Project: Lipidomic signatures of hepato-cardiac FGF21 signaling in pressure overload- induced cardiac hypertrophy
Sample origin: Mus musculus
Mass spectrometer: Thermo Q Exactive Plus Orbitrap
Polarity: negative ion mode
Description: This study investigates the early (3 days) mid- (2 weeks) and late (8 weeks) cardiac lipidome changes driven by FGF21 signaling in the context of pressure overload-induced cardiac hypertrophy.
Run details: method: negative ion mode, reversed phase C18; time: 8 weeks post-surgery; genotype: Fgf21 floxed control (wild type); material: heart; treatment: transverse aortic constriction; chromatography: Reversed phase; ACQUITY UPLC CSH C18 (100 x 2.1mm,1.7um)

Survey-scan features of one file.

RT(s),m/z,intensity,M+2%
409,916.3900,2.2e5,41
409,914.3894,1.5e5,-
409,942.5545,1.4e5,-
409,337.0298,8.4e4,-
409,214.9930,7.9e4,-
409,896.5641,7.8e4,-
409,782.5354,7.0e4,-
409,161.8882,7.0e4,-
409,397.0312,6.8e4,-
409,563.0330,6.4e4,-
409,607.0591,6.2e4,-
409,895.5543,5.9e4,-
410,887.4376,2.1e5,-
410,886.4397,9.1e4,-
410,373.0111,8.2e4,-
410,487.0206,7.4e4,-
410,162.9976,7.4e4,-
410,599.0347,7.3e4,-
410,267.0063,6.5e4,-
410,308.9980,6.0e4,-
411,846.5699,9.2e4,-
411,383.0156,7.7e4,-
411,734.5140,1.0e5,-
411,175.8876,9.2e4,-
412,851.5649,2.6e5,-
412,163.8884,6.8e4,-
412,633.0376,6.2e4,-
413,890.5928,2.0e5,-
413,178.8872,1.1e5,-
413,241.0101,8.2e4,-
413,547.0216,6.4e4,-
414,323.0135,9.0e4,-
414,305.0231,7.5e4,-
414,368.9996,7.1e4,-
414,166.0861,6.9e4,-
414,904.6079,6.9e4,-
414,209.0037,6.7e4,-
414,176.9970,6.4e4,-
415,193.9257,8.5e4,-
416,218.8772,1.0e5,-
416,985.5119,8.4e4,-
416,950.5598,7.0e4,-
417,792.5567,2.1e5,-
417,219.1133,9.8e4,-
417,226.9941,7.5e4,-
417,816.5477,6.4e4,-
417,172.0967,3.5e5,-
418,218.9880,1.1e5,-
418,763.6043,1.0e5,-
418,742.6325,1.0e5,-
418,279.1715,8.7e4,-
418,192.9884,7.5e4,-
418,643.0406,6.8e4,-
418,224.9977,5.9e4,-
419,178.8577,1.9e5,-
419,742.5404,1.4e5,-
419,776.5614,6.4e4,-
420,158.0810,4.1e5,-
420,913.4540,3.2e5,19
420,942.4051,1.7e5,39
420,912.4561,1.4e5,-
420,940.4058,1.3e5,-
420,939.4061,1.1e5,-
420,880.4443,9.3e4,-
420,330.8574,8.9e4,-
420,936.4063,8.2e4,-
420,899.5668,6.6e4,-
420,161.8882,6.2e4,-
420,231.0048,6.0e4,-
420,253.1193,5.9e4,-
421,186.1125,1.2e5,-
421,210.8478,1.0e5,-
421,207.8777,7.4e4,-
421,641.0447,6.5e4,-
421,315.0076,6.0e4,-
421,840.5768,4.0e5,14
421,199.8502,8.5e4,-
421,832.5127,8.4e4,-
421,218.1292,6.8e4,-
421,353.0246,6.0e4,-
422,242.9056,1.5e5,-
422,840.6219,7.4e4,-
422,451.0391,6.8e4,-
422,222.9994,6.5e4,-
422,557.0256,6.0e4,-
423,170.9863,1.2e5,-
423,176.8580,1.2e5,-
423,782.5354,6.5e4,-
423,1480.0391,6.4e4,-
423,938.4048,6.4e4,-
423,281.0055,6.1e4,-
424,911.5662,1.5e5,-
424,210.8476,1.4e5,-
424,856.5998,1.0e5,-
424,214.8457,8.0e4,-
424,555.0464,6.6e4,-
424,339.0086,6.6e4,-
424,156.0653,6.6e4,-
424,335.8565,6.5e4,-
425,731.4883,3.0e5,-
